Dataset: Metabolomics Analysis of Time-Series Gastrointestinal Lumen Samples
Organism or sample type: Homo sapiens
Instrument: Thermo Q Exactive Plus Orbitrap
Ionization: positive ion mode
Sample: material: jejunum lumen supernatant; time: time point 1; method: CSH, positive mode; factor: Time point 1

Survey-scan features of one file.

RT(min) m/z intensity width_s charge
4.09 433.417 3.8e5 3 1
4.09 196.121 1.0e5 5 -
4.09 304.896 8.3e4 5 -
4.10 572.364 7.4e4 4 -
4.10 220.935 2.5e5 49 -
4.10 552.199 1.3e5 4 -
4.10 484.474 8.2e4 5 -
4.10 168.124 7.7e4 5 -
4.11 366.374 3.9e5 15 -
4.11 252.047 2.0e5 10 -
4.11 196.181 1.7e5 16 -
4.11 157.084 8.4e4 3 -
4.11 213.233 8.2e4 9 -
4.13 214.064 1.2e5 3 -
4.13 275.278 7.8e4 34 -
4.14 214.113 2.0e5 10 -
4.14 482.858 7.9e4 5 -
4.15 142.004 3.1e5 4 -
4.15 136.105 7.2e4 8 -
4.16 517.346 3.9e5 3 1
4.16 604.451 2.9e5 3 1
4.16 562.404 2.9e5 3 1
4.16 618.467 2.8e5 3 1
4.16 214.068 1.8e5 2 -
4.16 304.262 1.0e5 5 -
4.16 539.327 8.4e4 2 -
4.17 140.998 8.3e4 3 -
4.17 530.862 1.3e5 8 -
4.17 159.027 9.5e4 2 -
4.17 422.883 8.7e4 6 -
4.18 506.422 1.0e5 2 -
4.18 196.219 1.0e5 7 -
4.18 214.058 8.8e4 4 -
4.18 140.997 8.6e4 3 -
4.18 344.867 7.5e4 5 -
4.19 173.079 1.6e5 15 -
4.19 214.064 1.1e5 6 -
4.19 436.329 1.1e5 4 -
4.19 128.954 8.9e4 9 -
4.19 381.299 7.9e4 6 -
4.19 227.207 7.8e4 2 -
4.20 198.197 1.2e5 9 -
4.20 140.069 1.0e5 4 -
4.20 198.958 8.1e4 5 -
4.20 420.886 2.7e5 34 -
4.20 336.252 1.7e5 17 -
4.20 776.235 1.6e5 4 1
4.20 243.942 9.0e4 5 -
4.20 214.124 8.4e4 6 -
4.20 352.247 7.4e4 9 -
4.21 180.103 1.4e5 6 -
4.21 410.857 1.1e5 9 -
4.21 170.028 8.0e4 2 -
4.21 196.157 7.9e4 12 -
4.21 140.127 7.7e4 19 -
4.21 234.116 7.6e4 9 -
4.22 218.152 8.8e4 3 -
4.23 218.921 1.8e5 47 -
4.23 215.106 9.7e4 4 -
4.23 556.862 7.9e4 7 -
4.23 196.120 1.1e5 19 -
4.23 196.184 8.1e4 7 -
4.23 209.202 8.1e4 16 -
4.24 488.874 1.8e5 25 -
4.24 540.891 1.8e5 32 -
4.24 608.879 1.5e5 10 -
4.24 258.151 1.4e5 13 -
4.24 436.413 7.2e4 2 -
4.25 214.036 5.0e5 5 -
4.25 602.862 7.8e4 5 -
4.26 151.097 2.2e5 129 -
4.26 214.068 1.6e5 6 -
4.26 290.270 8.6e4 3 -
4.26 546.833 7.3e4 7 -
4.26 294.940 2.4e5 48 -
4.27 320.257 3.5e5 31 -
4.27 352.899 2.6e5 49 -
4.27 318.242 2.3e5 18 -
4.27 217.106 1.9e5 18 -
4.27 490.871 7.4e4 5 -
4.27 805.552 7.3e4 3 -
4.28 472.904 2.3e5 32 -
4.28 354.896 9.9e4 3 -
4.28 260.152 7.9e4 5 -
4.28 378.299 7.6e4 2 -
4.28 217.099 7.4e4 10 -
4.29 524.845 1.0e5 7 -
4.29 469.330 2.2e5 4 -
4.29 424.898 1.7e5 33 -
4.29 158.035 9.0e4 5 -
4.29 498.903 8.5e4 3 -
4.29 243.244 8.2e4 5 -
4.29 228.233 7.2e4 24 -
4.30 196.162 1.8e5 10 -
4.31 214.035 5.0e5 2 -
4.31 213.228 1.9e5 5 -
4.31 214.958 1.8e5 13 -
4.31 340.359 8.0e4 2 -
4.32 214.075 5.1e5 26 -
4.32 415.213 9.4e4 5 -
4.33 751.323 1.9e5 4 1
4.33 416.375 1.3e5 5 -
4.33 615.348 4.8e5 4 1
4.33 531.483 2.5e5 3 -
4.33 516.464 1.6e5 3 -
4.33 564.350 1.5e5 2 -
4.33 741.293 1.3e5 3 -
4.34 236.168 2.4e5 5 -
4.35 537.331 4.4e5 4 1
4.35 541.344 1.6e5 3 -
4.35 677.318 1.6e5 4 -
4.35 683.335 1.1e5 4 -
4.36 472.474 2.3e5 3 -
4.36 448.352 2.0e5 14 -
4.36 196.180 1.6e5 4 -
4.36 422.328 1.6e5 2 -
4.36 220.052 1.5e5 3 -
4.36 609.330 1.5e5 4 -
4.36 605.319 1.3e5 2 -
4.36 710.493 1.3e5 2 -
4.36 673.306 1.0e5 2 -
4.36 520.438 9.4e4 5 -
4.36 232.115 8.5e4 58 -
4.36 534.453 2.8e5 10 1
4.36 548.469 2.1e5 5 -
4.36 341.317 2.1e5 5 -
4.36 450.361 1.4e5 7 -
4.36 298.275 1.4e5 5 -
4.36 383.365 1.3e5 2 -
4.37 480.397 1.7e5 11 -
4.37 449.398 1.5e5 3 -
4.37 436.329 1.4e5 5 -
4.37 925.713 1.3e5 2 -
4.37 614.410 1.1e5 5 -
4.38 692.455 1.4e5 2 -
4.38 222.113 8.1e4 4 -
4.39 427.380 2.9e5 4 1
4.39 514.485 1.4e5 3 -
4.39 478.845 1.1e5 3 -
4.39 472.438 3.6e5 4 -
4.39 444.406 2.1e5 4 1
4.40 390.338 5.1e5 3 1
4.40 449.362 3.9e5 3 -
4.41 442.356 2.5e5 3 -
4.41 435.396 2.3e5 3 1
4.41 217.106 2.0e5 15 -
4.41 477.443 1.3e5 2 -
4.41 198.196 1.2e5 4 -
4.41 211.194 1.1e5 4 -
4.41 412.320 1.1e5 3 -
4.41 128.954 8.1e4 4 -
4.41 172.134 7.5e4 3 -
4.42 196.180 1.6e5 6 -
4.42 485.304 1.3e5 9 -
4.42 164.137 1.0e5 6 -
4.42 196.222 9.5e4 3 -
4.43 602.862 9.7e4 3 -
4.44 239.226 1.5e5 9 -
4.44 436.329 1.4e5 2 -
4.44 412.855 7.2e4 9 -
4.45 598.850 1.1e5 5 -
4.45 354.896 1.0e5 8 -
4.46 441.335 2.3e5 3 1
4.46 405.336 7.5e4 5 -
4.46 457.309 1.8e5 3 1
4.46 198.237 8.2e4 6 -
4.46 158.063 7.5e4 14 -
4.47 470.334 1.8e5 9 -
4.47 197.168 1.0e5 20 -
4.48 198.196 1.2e5 3 -
4.49 196.162 1.4e5 3 -
4.49 158.020 1.1e5 14 -
4.49 144.139 7.5e4 4 -
4.49 462.148 4.0e5 4 1
4.49 158.035 1.1e5 3 -
4.49 243.244 9.1e4 3 -
4.50 144.175 1.5e5 15 -
4.51 196.181 1.7e5 16 -
4.51 214.064 1.7e5 11 -
4.51 530.862 1.0e5 3 -
4.51 445.122 7.7e4 5 -
4.51 196.157 7.2e4 6 -
4.52 436.329 1.1e5 7 -
4.52 570.549 1.2e5 3 -
4.52 128.954 1.0e5 2 -
4.52 214.056 8.4e4 3 -
4.53 847.606 1.1e5 2 -
4.53 852.562 7.8e4 2 -
4.56 198.135 9.1e4 6 -
4.56 157.991 8.2e4 9 -
4.56 339.346 7.8e4 4 -
4.57 276.200 7.7e4 2 -
4.58 430.915 4.8e5 45 -
4.58 173.079 1.5e5 22 -
4.58 398.899 1.4e5 15 -
4.58 569.365 1.1e5 3 -
4.58 619.517 7.9e4 2 -
4.58 805.552 7.2e4 4 -
4.59 198.177 3.0e5 86 -
4.59 576.468 2.5e5 4 -
